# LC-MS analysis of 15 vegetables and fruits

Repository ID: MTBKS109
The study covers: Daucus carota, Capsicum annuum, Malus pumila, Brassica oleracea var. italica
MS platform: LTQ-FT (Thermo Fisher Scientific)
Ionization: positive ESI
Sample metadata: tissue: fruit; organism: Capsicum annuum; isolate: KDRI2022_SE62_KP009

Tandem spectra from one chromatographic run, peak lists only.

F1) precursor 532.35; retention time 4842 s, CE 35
strong (>30%): 353.21 497.26 514.66
medium (5-30%): 239.00 261.26 282.47 335.18 459.23 461.35 480.68 487.30 488.55 513.86 532.10

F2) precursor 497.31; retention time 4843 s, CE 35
strong (>30%): 335.24 443.41 461.32 479.30
medium (5-30%): 243.30 261.22 317.20 333.32 351.22 369.36 377.37 387.40 405.29 425.34

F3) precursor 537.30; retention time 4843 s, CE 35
strong (>30%): 184.96 202.96 259.06 375.31
medium (5-30%): 211.68 225.36 281.39 353.40 376.24 429.27 481.33 509.27 519.51
weak (<5%): 415.28

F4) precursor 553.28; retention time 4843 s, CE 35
strong (>30%): 452.32
medium (5-30%): 292.90 317.40 516.94 523.26 534.67 535.58 544.71
weak (<5%): 276.97 372.17 373.32 378.59 391.50 492.60

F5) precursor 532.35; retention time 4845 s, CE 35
strong (>30%): 277.21 354.15 498.31 515.51
medium (5-30%): 282.35 329.30 336.35 345.29 353.13 480.08 487.18 497.54 504.49 516.23

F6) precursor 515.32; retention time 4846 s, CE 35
strong (>30%): 497.34
medium (5-30%): 251.03 313.05 353.27 361.36 395.12 405.19 407.42 409.31 419.29 423.45 461.34 479.36 488.47

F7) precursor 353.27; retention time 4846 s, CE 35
strong (>30%): 244.16 262.19 336.23
medium (5-30%): 243.19 261.13 280.21 313.20 318.29
weak (<5%): 164.12 174.14 264.26

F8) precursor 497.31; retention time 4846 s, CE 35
strong (>30%): 335.28 336.30 444.35 462.37 480.30
medium (5-30%): 244.15 261.16 262.14 334.50 352.38 370.32 443.29 461.26 479.30

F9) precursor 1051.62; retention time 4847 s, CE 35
strong (>30%): 467.15 701.38 717.30 1033.08
medium (5-30%): 426.02 567.48 889.09

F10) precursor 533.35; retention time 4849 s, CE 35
strong (>30%): 277.14 353.13 354.18 498.36 515.47
medium (5-30%): 282.41 283.33 292.98 317.26 335.31 374.88 447.45 497.48 516.21

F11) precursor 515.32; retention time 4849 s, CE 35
strong (>30%): 497.33
medium (5-30%): 234.85 261.38 327.43 335.30 353.18 369.46 405.30 419.24 423.43 459.20 461.24 479.16 496.39

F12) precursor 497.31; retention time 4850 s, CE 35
strong (>30%): 335.23 336.26 444.33 480.28
medium (5-30%): 243.18 261.20 351.29 352.23 369.28 370.28 443.27 461.25 462.37 479.30
